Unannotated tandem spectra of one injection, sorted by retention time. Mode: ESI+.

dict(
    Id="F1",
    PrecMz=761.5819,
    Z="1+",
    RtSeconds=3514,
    mzs=np.array([184.0096,185.0191,294.2881,295.3052]),
    intensities=np.array([999,98,210,59])
)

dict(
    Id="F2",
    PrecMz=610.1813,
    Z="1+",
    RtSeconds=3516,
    mzs=np.array([147.0659,149.0451,221.0847,239.0955,266.9994,281.0517,285.0101,299.0620,355.0703,400.9850,415.0375,418.9957]),
    intensities=np.array([43,140,319,96,109,201,212,130,999,153,110,46])
)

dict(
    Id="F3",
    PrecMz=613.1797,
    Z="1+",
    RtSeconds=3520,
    mzs=np.array([149.0450,221.0845,222.0851,223.0807,281.0513,282.0517,283.0488,285.0099,286.0095,287.0068,300.0628,355.0704,356.0706,357.0679,358.0682,402.9827,403.9827,418.0356]),
    intensities=np.array([224,363,237,207,135,149,162,186,163,186,113,436,826,999,947,164,188,170])
)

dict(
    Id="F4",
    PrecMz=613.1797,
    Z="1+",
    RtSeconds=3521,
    mzs=np.array([221.0742,282.0878,283.1144,355.1113,356.1489,357.1346,358.1223,373.2426,374.1787,580.2141,596.1375]),
    intensities=np.array([47,51,53,373,707,838,999,41,68,114,76])
)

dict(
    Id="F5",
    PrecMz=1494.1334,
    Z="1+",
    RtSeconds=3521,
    mzs=np.array([605.6663,606.6431,607.7296,746.1172,746.8062,747.7039,748.6755]),
    intensities=np.array([651,999,534,78,361,566,349])
)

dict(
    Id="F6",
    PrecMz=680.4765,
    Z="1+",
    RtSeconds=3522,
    mzs=np.array([367.3067,622.6970,624.5348,662.6284,663.5243]),
    intensities=np.array([44,71,106,302,999])
)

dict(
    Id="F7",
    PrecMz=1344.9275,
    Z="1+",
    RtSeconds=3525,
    mzs=np.array([490.4316,607.4481,664.5436,678.5520,777.8129,810.6877,858.9548,870.5065,1266.9684,1282.2332,1327.0682,1327.9373]),
    intensities=np.array([395,239,433,667,667,670,709,751,999,584,191,932])
)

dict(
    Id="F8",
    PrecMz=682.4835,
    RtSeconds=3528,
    mzs=np.array([209.2016,269.2570,283.1640,297.2854,312.2452,317.2628,323.6721,339.2433,370.2800,372.4282,398.3848,399.8893,562.6486,636.8740,663.7242,664.6976,665.6589,673.6025]),
    intensities=np.array([81,54,74,262,71,41,42,72,165,44,119,60,132,112,75,687,999,63])
)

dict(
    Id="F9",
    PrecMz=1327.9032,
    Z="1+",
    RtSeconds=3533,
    mzs=np.array([439.2470,440.2650,495.2964,496.3174,497.3733,551.3483,552.3497,553.3209,607.4334,608.4405,609.4037,663.4797,664.4889,665.4825]),
    intensities=np.array([71,57,226,254,67,199,238,86,241,286,154,519,999,495])
)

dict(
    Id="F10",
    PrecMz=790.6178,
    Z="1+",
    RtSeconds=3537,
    mzs=np.array([184.0032,184.9818]),
    intensities=np.array([999,182])
)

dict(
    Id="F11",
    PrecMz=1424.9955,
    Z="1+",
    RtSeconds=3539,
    mzs=np.array([461.3355,608.6813,633.8250,708.7625,746.6791,763.7596,768.9963,784.4114,811.6665,812.8575,836.6769,848.6348,969.1177,1003.6172,1116.3594,1311.1396,1378.8756,1407.7935]),
    intensities=np.array([326,367,262,227,343,335,243,228,688,220,319,363,355,274,307,266,357,999])
)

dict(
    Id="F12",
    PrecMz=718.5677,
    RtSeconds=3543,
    mzs=np.array([184.0272,339.3174,340.3103,341.2889,354.3441,364.3040,365.2762,366.2891,378.2953,379.2953,380.2759,392.3347,393.3129,394.3356,478.4678,577.5936,699.6267,700.6378]),
    intensities=np.array([669,202,286,118,56,136,158,57,781,999,421,136,179,72,49,359,207,241])
)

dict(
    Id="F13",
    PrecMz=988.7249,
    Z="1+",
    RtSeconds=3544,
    mzs=np.array([326.3129,352.1891,567.4450,628.8400,646.7568,663.6320,806.6929,808.8799,810.8241,825.6823,826.8411,901.1229,906.6861,927.1517,928.7278,930.9166,970.7260,971.7964]),
    intensities=np.array([106,250,82,134,234,89,89,87,217,152,269,98,87,96,179,85,999,178])
)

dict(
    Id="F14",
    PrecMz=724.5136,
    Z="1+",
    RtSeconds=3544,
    mzs=np.array([184.1196,361.3012,364.2881,386.3143,577.6391,578.6298,583.6691,599.6016,600.6234,663.5764,664.5851,665.5396,681.5516,706.6393]),
    intensities=np.array([46,284,862,86,265,131,58,399,373,41,50,48,999,195])
)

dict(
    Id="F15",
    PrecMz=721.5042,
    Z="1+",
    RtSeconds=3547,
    mzs=np.array([184.0177,184.9751,580.7056]),
    intensities=np.array([999,106,190])
)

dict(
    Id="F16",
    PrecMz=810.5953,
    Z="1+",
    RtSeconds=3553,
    mzs=np.array([146.9820,184.0735,467.2541,605.5513,627.5325,751.5248,810.6027]),
    intensities=np.array([999,449,51,503,718,187,63])
)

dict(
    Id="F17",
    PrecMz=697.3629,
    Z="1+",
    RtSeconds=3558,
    mzs=np.array([305.3333,323.3297,340.0621,679.1671,680.3224]),
    intensities=np.array([191,999,302,44,504])
)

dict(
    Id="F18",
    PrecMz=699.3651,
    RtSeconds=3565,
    mzs=np.array([305.3735,306.3059,307.3199,323.2926,324.3799,340.0569,341.1063,342.0201,681.4617,682.3647]),
    intensities=np.array([193,66,120,999,370,168,153,218,187,989])
)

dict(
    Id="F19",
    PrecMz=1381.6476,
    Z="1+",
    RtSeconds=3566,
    mzs=np.array([752.7622,769.2554,786.8278,788.7552,796.9391,811.9072,814.7172,815.7424,827.8513,843.5303,853.1724,930.8313,1015.9363,1178.0918,1195.2155,1252.3643,1305.2373,1321.2732]),
    intensities=np.array([225,229,357,416,394,223,999,304,297,209,304,220,493,665,230,214,246,243])
)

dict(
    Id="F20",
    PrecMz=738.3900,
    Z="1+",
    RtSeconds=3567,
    mzs=np.array([294.2872,295.2805,378.2784,597.6216,679.4955,695.5217,720.5983]),
    intensities=np.array([128,99,101,50,43,999,49])
)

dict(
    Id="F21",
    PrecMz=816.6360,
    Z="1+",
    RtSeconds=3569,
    mzs=np.array([183.9597,184.9482,185.9387,693.6331,757.5881,773.5782]),
    intensities=np.array([999,266,90,60,140,68])
)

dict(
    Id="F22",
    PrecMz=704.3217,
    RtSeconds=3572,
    mzs=np.array([184.0734,368.3611,704.3241]),
    intensities=np.array([92,15,999])
)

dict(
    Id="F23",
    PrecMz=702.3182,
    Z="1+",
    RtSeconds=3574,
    mzs=np.array([266.2841,339.2897,364.2613,702.3226]),
    intensities=np.array([56,999,143,375])
)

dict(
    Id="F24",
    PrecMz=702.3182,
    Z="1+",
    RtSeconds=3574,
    mzs=np.array([339.3371,364.3203,684.6177]),
    intensities=np.array([229,999,123])
)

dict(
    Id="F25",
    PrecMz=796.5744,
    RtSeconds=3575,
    mzs=np.array([184.0734,369.3366,655.5668]),
    intensities=np.array([999,219,443])
)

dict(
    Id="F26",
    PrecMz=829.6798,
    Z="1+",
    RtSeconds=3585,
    mzs=np.array([184.0177,309.2985,310.3238,630.6803,644.7625,786.6810,811.7722]),
    intensities=np.array([999,65,46,186,42,107,389])
)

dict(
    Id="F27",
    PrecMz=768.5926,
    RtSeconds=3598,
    mzs=np.array([120.9662,146.9820,164.0085,184.0735,337.2741,341.3051,363.2893,379.3209,390.2772,563.5400,585.5240,605.5510,627.5307,670.4752,709.5145,710.5180,725.5088,768.5902]),
    intensities=np.array([81,335,267,504,53,86,69,407,69,286,144,185,404,72,999,51,119,273])
)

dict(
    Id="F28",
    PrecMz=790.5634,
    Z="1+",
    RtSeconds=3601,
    mzs=np.array([183.9816,184.9789,605.6066,747.5626]),
    intensities=np.array([508,101,999,52])
)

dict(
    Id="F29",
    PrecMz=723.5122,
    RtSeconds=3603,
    mzs=np.array([146.9818,184.0733,185.0771,186.0777,340.0044,577.5056]),
    intensities=np.array([392,999,298,182,49,57])
)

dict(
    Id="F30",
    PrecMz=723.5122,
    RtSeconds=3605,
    mzs=np.array([184.0739,185.1061,340.0623,364.3380,577.6502,578.7486,599.6197,600.7242,603.6658,625.5897,663.5962,664.6945,665.7453,679.6877,681.7087,704.8027,705.6821,706.5402]),
    intensities=np.array([314,77,51,57,377,42,999,52,57,198,59,50,56,47,86,122,217,267])
)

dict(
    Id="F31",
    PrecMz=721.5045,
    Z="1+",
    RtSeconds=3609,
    mzs=np.array([184.0181,185.0119,186.0475,364.3076,663.4984,703.6644,704.6248,705.5814]),
    intensities=np.array([999,163,45,54,41,55,83,61])
)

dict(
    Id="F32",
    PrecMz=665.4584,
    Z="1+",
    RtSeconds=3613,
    mzs=np.array([551.3282,552.3325,553.3355,608.3951,609.3980,665.4523]),
    intensities=np.array([53,418,599,417,999,470])
)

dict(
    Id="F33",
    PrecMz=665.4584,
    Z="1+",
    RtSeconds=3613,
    mzs=np.array([552.4421,553.4423,607.6899,608.5572,609.4139]),
    intensities=np.array([104,88,124,999,984])
)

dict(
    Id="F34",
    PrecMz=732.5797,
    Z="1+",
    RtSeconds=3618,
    mzs=np.array([95.0854,97.1010,109.1011,184.0734,266.2844,267.2878,339.2898,340.2932,341.2958,364.2617,365.2650,366.2675,367.3210,368.3245,369.3270,392.2928,393.2960,394.2988]),
    intensities=np.array([55,46,44,999,59,67,336,542,311,99,149,75,535,998,729,47,84,45])
)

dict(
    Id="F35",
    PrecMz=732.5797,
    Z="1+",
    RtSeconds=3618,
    mzs=np.array([183.9838,339.2722,340.3032,341.3006,364.2898,365.2799,366.2646,367.3065,368.3107,369.3392,392.3062,393.2832,394.2795,591.6005,713.6417,714.6031]),
    intensities=np.array([146,108,151,105,734,999,547,199,373,260,430,670,392,53,84,479])
)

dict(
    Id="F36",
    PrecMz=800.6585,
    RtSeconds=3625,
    mzs=np.array([184.0448,185.0273,657.8792,658.7742,659.7136,740.7379,741.7190,757.6542,782.7822]),
    intensities=np.array([999,148,42,64,502,59,43,106,94])
)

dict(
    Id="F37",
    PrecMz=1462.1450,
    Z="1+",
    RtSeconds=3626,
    mzs=np.array([339.3399,365.2084,392.3010,393.3523,590.4510,713.8043,714.7256,730.6910,731.5375,732.4646,885.6904,982.0549,983.0261,1102.0127,1161.4966,1221.1542,1418.3749,1443.5143]),
    intensities=np.array([204,248,646,206,432,180,211,336,891,999,203,327,328,209,186,417,220,204])
)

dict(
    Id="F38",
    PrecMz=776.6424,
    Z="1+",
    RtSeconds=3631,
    mzs=np.array([184.0015,184.9478,185.9618,652.6483]),
    intensities=np.array([999,198,42,54])
)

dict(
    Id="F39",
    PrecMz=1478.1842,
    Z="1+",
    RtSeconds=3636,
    mzs=np.array([605.7396,606.8021,703.8106,706.6853,732.8975,734.6752,748.6050,771.9611,772.8342,774.7723,776.0262,932.8120,998.5688,1025.0725,1122.2998,1253.8796,1419.1426,1460.1448]),
    intensities=np.array([284,450,473,158,156,252,450,272,483,999,693,175,171,152,220,207,162,484])
)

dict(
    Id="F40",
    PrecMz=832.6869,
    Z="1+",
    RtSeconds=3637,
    mzs=np.array([183.9956,184.9958,385.3004,386.2831,387.2734,418.4308,446.3793,447.3683,448.3946,633.7067,647.6446,649.6959,691.6094,772.6805,773.6193,774.7243,803.4850,814.6761]),
    intensities=np.array([311,49,128,203,127,118,521,999,556,284,209,48,326,46,320,78,41,388])
)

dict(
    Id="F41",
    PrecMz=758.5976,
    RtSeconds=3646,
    mzs=np.array([184.0735,339.2899,340.2933,341.2959,367.3212,368.3247,369.3273,391.2809,394.3403,617.5872]),
    intensities=np.array([999,130,188,108,143,255,164,46,48,158])
)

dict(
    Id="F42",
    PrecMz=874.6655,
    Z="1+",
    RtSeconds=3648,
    mzs=np.array([184.0125,492.4079,689.7056,733.7775,814.5370,815.6461,856.7891]),
    intensities=np.array([999,167,696,52,450,139,83])
)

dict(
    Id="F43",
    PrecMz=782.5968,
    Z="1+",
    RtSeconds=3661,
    mzs=np.array([95.0854,119.0855,146.9819,164.0081,184.0733,264.2689,322.3461,323.3498,361.2741,362.2771,363.2799,393.3359,421.3283,467.2541,577.5164,599.5004,723.4900,782.5864]),
    intensities=np.array([48,44,999,49,665,58,55,54,100,158,94,91,60,43,374,657,197,80])
)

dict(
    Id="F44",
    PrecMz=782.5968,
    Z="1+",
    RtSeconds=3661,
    mzs=np.array([183.9846,361.2953,362.2938,363.2819,390.3036,393.3478,420.3688,421.3596,422.3617,599.5640,602.6448,641.6682,723.5374,738.6291,763.6882,764.6579]),
    intensities=np.array([47,154,229,108,178,84,691,987,493,171,76,372,999,76,181,331])
)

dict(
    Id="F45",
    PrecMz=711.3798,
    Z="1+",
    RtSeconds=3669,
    mzs=np.array([337.3998,564.6610,565.6545,586.6911,587.6487,590.6317,591.6694,609.7242,612.6715,613.6829,692.7426,693.7391,694.5068]),
    intensities=np.array([116,60,999,78,459,90,368,46,76,184,50,145,65])
)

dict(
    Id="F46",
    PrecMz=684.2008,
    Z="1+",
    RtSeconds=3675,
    mzs=np.array([147.0659,149.0451,207.0326,221.0848,223.0641,225.0432,239.0955,266.9995,281.0516,285.0102,299.0620,341.0182,355.0705,359.0291,400.9850,418.9957,429.0891,475.0037]),
    intensities=np.array([92,259,90,450,66,263,128,93,182,162,127,999,694,725,167,47,407,73])
)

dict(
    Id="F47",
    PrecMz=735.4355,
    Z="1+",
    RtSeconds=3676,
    mzs=np.array([183.9746,184.9746,321.9677,361.3679,379.3562,589.6527,592.6382,593.6206,594.6172,611.6337,637.5682,716.8507,718.2543]),
    intensities=np.array([630,52,278,390,999,56,46,90,122,97,87,48,332])
)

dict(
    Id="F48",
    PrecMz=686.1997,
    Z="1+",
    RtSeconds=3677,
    mzs=np.array([149.0450,221.0846,223.0799,225.0434,239.0953,281.0514,285.0099,341.0179,342.0186,343.0158,355.0702,356.0710,357.0680,359.0291,360.0293,361.0264,429.0888,431.0867]),
    intensities=np.array([463,660,214,374,203,219,206,915,534,999,632,378,660,676,410,703,249,539])
)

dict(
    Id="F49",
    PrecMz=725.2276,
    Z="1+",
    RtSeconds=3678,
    mzs=np.array([361.3814,362.3193,364.2634,365.2595,386.3179,579.6842,583.5432,600.6306,601.5901,626.6428,627.6719,665.5246,666.5380,681.5120,682.5204,706.6842,707.6332,708.5836]),
    intensities=np.array([249,320,999,508,102,128,75,332,172,73,244,74,671,766,320,120,457,91])
)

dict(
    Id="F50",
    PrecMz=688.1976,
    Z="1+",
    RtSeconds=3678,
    mzs=np.array([149.0450,221.0845,223.0808,225.0433,341.0182,342.0184,343.0157,344.0160,345.0139,356.0707,357.0680,359.0338,360.0294,361.0264,362.0268,363.0243,431.0869,433.0856]),
    intensities=np.array([410,386,342,267,346,434,999,419,382,289,664,317,304,702,293,278,367,265])
)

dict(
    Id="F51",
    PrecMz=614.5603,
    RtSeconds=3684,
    mzs=np.array([284.2455,313.3193,314.3134,315.2839,339.3573,340.3453,341.3405,579.6304,595.6625,596.6868,597.6343]),
    intensities=np.array([40,224,384,284,173,360,266,999,97,163,789])
)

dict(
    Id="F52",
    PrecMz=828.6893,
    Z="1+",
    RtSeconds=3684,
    mzs=np.array([120.9661,164.0084,184.0733,185.0771,335.3308,489.2379,687.5687,785.5457]),
    intensities=np.array([151,216,999,60,57,84,211,235])
)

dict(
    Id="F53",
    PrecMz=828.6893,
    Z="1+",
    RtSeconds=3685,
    mzs=np.array([184.0136,442.3799,629.6729,666.7651,687.7023,705.7021,785.6857,810.7962]),
    intensities=np.array([103,78,59,416,164,95,999,46])
)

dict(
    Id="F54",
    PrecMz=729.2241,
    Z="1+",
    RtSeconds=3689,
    mzs=np.array([337.2395,339.3429,340.3204,364.3846,390.2641,391.2542,392.2755,393.3646,545.5498,605.6945,669.5093,670.6313,671.7572,685.6420,686.5427,710.6375,711.6434,712.6326]),
    intensities=np.array([101,157,104,122,999,460,332,243,82,83,764,331,96,330,113,299,576,82])
)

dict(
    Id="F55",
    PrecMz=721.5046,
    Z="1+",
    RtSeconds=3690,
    mzs=np.array([183.9769,185.0594,580.6365,661.5366,702.7354,703.6686]),
    intensities=np.array([999,106,249,45,50,121])
)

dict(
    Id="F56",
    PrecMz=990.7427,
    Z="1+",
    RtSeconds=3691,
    mzs=np.array([360.2343,630.6694,648.7397,737.5554,800.8669,810.7192,828.8232,860.7988,873.9057,930.8643,932.7427,944.9432,947.1638,952.8036,954.9260,955.7629,972.7204,973.4401]),
    intensities=np.array([51,73,602,61,47,177,92,119,59,110,45,66,47,50,65,53,999,256])
)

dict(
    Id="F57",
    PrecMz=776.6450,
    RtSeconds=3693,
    mzs=np.array([183.9874,184.9971,185.9687,652.6640]),
    intensities=np.array([999,201,46,289])
)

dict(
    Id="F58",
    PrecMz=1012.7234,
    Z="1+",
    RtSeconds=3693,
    mzs=np.array([850.6750,851.6790,852.6837,1012.7285]),
    intensities=np.array([135,67,9,999])
)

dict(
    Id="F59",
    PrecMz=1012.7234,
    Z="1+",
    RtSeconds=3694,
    mzs=np.array([850.9001,851.8842]),
    intensities=np.array([999,273])
)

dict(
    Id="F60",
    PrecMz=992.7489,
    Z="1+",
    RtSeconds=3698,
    mzs=np.array([386.3106,631.7526,649.7280,650.7593,668.8796,724.7708,810.8573,812.7751,912.6934,922.1458,931.9673,932.7811,933.7665,934.9005,957.2143,975.0789,975.9154,979.0258]),
    intensities=np.array([119,135,231,169,158,109,302,131,147,123,122,277,410,206,176,999,471,109])
)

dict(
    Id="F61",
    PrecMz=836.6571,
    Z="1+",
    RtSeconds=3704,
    mzs=np.array([651.6473,653.7319,695.6808,776.7802,777.7231]),
    intensities=np.array([74,76,41,580,999])
)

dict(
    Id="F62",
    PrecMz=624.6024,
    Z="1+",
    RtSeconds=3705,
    mzs=np.array([95.0856,147.0660,149.0450,207.0327,221.0845,225.0430,239.0959,281.0507,295.1038,296.3309,299.0622,355.0689,368.3888,369.1210,605.6460,606.6568]),
    intensities=np.array([46,100,337,230,999,514,293,249,259,222,220,72,207,78,73,502])
)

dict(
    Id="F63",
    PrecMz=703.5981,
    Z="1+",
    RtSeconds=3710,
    mzs=np.array([184.0733,339.2893,340.2928]),
    intensities=np.array([999,139,163])
)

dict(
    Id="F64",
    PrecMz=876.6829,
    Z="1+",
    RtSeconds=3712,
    mzs=np.array([183.9612,691.7269,693.7007,735.6666,794.5977,816.5414,817.6584,818.6027,858.7043]),
    intensities=np.array([999,89,40,220,62,83,114,48,124])
)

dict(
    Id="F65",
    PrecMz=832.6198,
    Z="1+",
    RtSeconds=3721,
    mzs=np.array([359.2667,387.3238,420.3492,446.3669,472.4207,474.4154,814.6885]),
    intensities=np.array([153,101,57,447,81,999,187])
)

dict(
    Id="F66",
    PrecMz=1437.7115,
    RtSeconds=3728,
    mzs=np.array([616.3823,738.5833,760.7012,786.4595,811.8290,828.9678,842.7653,869.8994,914.9188,1136.9551,1156.2207,1193.9757,1308.4684,1377.2113,1378.0114,1379.0717,1402.0562,1418.8868]),
    intensities=np.array([286,340,300,311,395,301,518,632,307,310,308,490,475,326,448,331,999,451])
)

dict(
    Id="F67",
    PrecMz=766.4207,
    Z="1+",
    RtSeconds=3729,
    mzs=np.array([120.9660,146.9818,164.0083,184.0732,185.0769,186.0782,279.2673,294.3151,295.3185,322.3474,323.3500,603.5789,625.5590,641.6056,668.4750,707.4973,723.5292]),
    intensities=np.array([129,170,194,999,61,47,48,68,55,58,56,50,41,55,134,94,147])
)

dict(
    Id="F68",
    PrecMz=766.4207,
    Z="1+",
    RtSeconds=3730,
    mzs=np.array([183.9868,406.4087,625.5955,641.6730,642.6727,668.6393,706.6891,707.6024,723.5892,748.8030]),
    intensities=np.array([180,45,299,202,70,318,44,808,999,84])
)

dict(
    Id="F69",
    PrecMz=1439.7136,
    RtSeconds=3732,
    mzs=np.array([734.8594,763.5979,782.6816,800.8530,815.8207,816.7913,817.6863,839.2050,863.5885,1037.9114,1110.9823,1131.8409,1193.2976,1293.9846,1380.5551,1403.6865,1421.4860,1422.2435]),
    intensities=np.array([346,495,361,236,304,999,305,248,476,284,262,257,351,312,923,341,738,627])
)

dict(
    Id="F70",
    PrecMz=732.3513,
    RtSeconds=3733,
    mzs=np.array([184.0732,732.3541]),
    intensities=np.array([999,739])
)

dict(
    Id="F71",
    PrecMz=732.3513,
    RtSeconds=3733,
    mzs=np.array([183.9623,392.3945,393.3171,394.3237,591.6325,714.6381]),
    intensities=np.array([999,131,169,110,421,93])
)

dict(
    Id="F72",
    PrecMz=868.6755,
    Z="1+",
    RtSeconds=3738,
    mzs=np.array([184.0403,207.9557,463.3682,528.3882,564.4303,661.7755,683.7423,727.7668,745.6677,770.7755,781.7023,783.7620,808.8401,809.7404,810.7628,825.7271,850.0024,850.8006]),
    intensities=np.array([999,181,52,179,46,197,440,47,75,110,185,179,100,245,106,224,44,87])
)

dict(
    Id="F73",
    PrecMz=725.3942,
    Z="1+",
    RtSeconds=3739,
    mzs=np.array([333.3303,339.9777,351.3397,708.2827]),
    intensities=np.array([278,234,999,402])
)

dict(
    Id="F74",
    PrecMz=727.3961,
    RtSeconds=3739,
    mzs=np.array([167.1863,193.2159,332.7729,333.3923,340.0756,341.1332,342.0955,353.4067,453.5394,454.5546,459.4533,668.5715,683.5619,709.3060,710.4437]),
    intensities=np.array([40,56,49,470,255,192,350,811,41,42,43,124,63,98,999])
)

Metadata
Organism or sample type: Homo sapiens
MS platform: LTQ Orbitrap Velos
Treatment: icMERS-CoV infection
Method: lipidomics, positive mode
Material: Calu-3 2B4 cells
Time: 0 hours
Title: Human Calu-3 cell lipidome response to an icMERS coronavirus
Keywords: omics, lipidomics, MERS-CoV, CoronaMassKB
